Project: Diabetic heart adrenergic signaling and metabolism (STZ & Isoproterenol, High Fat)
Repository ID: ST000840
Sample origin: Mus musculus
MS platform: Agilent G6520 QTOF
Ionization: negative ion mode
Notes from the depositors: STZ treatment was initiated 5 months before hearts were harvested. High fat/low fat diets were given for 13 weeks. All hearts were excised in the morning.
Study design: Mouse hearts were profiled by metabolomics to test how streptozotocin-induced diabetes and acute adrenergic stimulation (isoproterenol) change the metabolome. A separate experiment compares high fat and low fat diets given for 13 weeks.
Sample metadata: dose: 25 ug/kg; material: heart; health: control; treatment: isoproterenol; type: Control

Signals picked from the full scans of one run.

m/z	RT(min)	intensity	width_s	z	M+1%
339.020	1.65	1.9e3	8	-	-
388.116	1.65	1.8e3	9	-	-
347.077	1.65	1.6e3	8	-	-
390.116	1.65	1.2e3	5	-	-
431.167	1.65	8.6e2	5	-	-
286.899	1.67	1.4e3	4	-	-
341.018	1.67	9.6e2	6	-	-
215.023	1.67	8.4e2	10	-	-
288.056	1.67	8.4e2	8	-	-
402.127	1.67	8.1e2	5	-	-
247.030	1.69	4.0e3	10	1	13
325.010	1.69	3.3e3	9	1	21
274.040	1.69	3.1e3	9	1	21
433.274	1.69	1.2e3	7	-	-
208.924	1.69	1.2e3	12	-	-
246.887	1.69	1.1e3	9	-	-
389.107	1.69	1.0e3	8	-	-
180.918	1.69	9.4e2	14	-	-
486.228	1.69	9.3e2	10	-	-
174.050	1.69	8.7e2	10	-	-
329.080	1.69	8.5e2	6	-	-
160.833	1.69	8.5e2	17	-	-
232.914	1.70	3.1e3	11	-	-
489.261	1.70	1.2e3	20	-	-
333.088	1.70	8.0e2	6	-	-
136.928	1.72	8.5e2	19	-	-
141.009	1.74	2.9e3	15	-	-
204.904	1.74	1.2e3	9	-	-
162.830	1.74	1.0e3	17	-	-
195.800	1.75	1.6e3	16	-	-
355.096	1.75	1.5e3	13	-	-
116.959	1.75	1.5e3	20	-	-
407.260	1.75	9.5e2	11	-	-
505.243	1.75	8.6e2	5	-	-
872.519	1.77	1.1e3	13	-	-
355.099	1.79	1.1e3	9	-	-
470.228	1.79	8.1e2	8	-	-
197.797	1.80	1.7e3	18	-	-
521.259	1.80	1.6e3	28	-	-
263.102	1.80	1.2e3	6	-	-
